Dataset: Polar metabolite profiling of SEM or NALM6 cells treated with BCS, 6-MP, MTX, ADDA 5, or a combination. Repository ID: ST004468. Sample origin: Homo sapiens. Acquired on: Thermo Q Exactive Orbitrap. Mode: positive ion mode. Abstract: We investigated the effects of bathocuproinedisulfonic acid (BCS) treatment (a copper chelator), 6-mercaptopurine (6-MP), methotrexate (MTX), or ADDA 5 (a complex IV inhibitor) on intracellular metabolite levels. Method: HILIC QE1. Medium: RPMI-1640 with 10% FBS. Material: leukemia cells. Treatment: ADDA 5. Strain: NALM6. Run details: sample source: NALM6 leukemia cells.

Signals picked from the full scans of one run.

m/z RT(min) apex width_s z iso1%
202.107 3.37 2.9e5 60 - -
290.086 3.37 2.6e5 14 - -
842.951 3.37 2.4e5 30 - -
202.016 3.37 2.3e5 46 - -
152.034 3.37 2.2e5 35 - -
212.037 3.37 2.0e5 37 - -
225.069 3.37 2.0e5 16 - -
211.053 3.37 2.0e5 49 - -
446.018 3.37 2.0e5 19 - -
129.065 3.37 1.4e5 10 - -
268.128 3.37 1.3e5 16 - -
369.002 3.37 1.3e5 72 - -
427.166 3.37 1.2e5 11 - -
181.060 3.37 1.2e5 81 - -
766.572 3.37 1.1e5 14 - -
367.058 3.37 9.5e4 16 - -
144.065 3.40 3.9e5 22 - -
101.034 3.40 2.7e5 11 - -
124.096 3.40 2.3e5 37 - -
225.032 3.40 2.0e5 49 - -
337.048 3.40 1.9e5 21 - -
357.092 3.40 1.7e5 21 - -
131.085 3.40 1.3e5 30 - -
306.081 3.40 1.1e5 11 - -
282.115 3.40 1.0e5 11 - -
266.059 3.40 9.0e4 13 - -
114.068 3.42 5.4e5 13 - -
284.069 3.42 4.8e5 64 - -
266.065 3.42 2.1e5 16 - -
113.065 3.42 1.8e5 14 - -
299.123 3.42 1.5e5 21 - -
286.097 3.42 1.2e5 29 - -
109.076 3.42 1.2e5 19 - -
431.093 3.42 9.9e4 6 - -
766.536 3.42 8.3e4 11 - -
196.060 3.45 6.6e5 41 - -
245.095 3.45 3.9e5 52 - -
271.092 3.45 3.8e5 21 - -
113.074 3.45 3.5e5 14 - -
233.113 3.45 3.2e5 16 - -
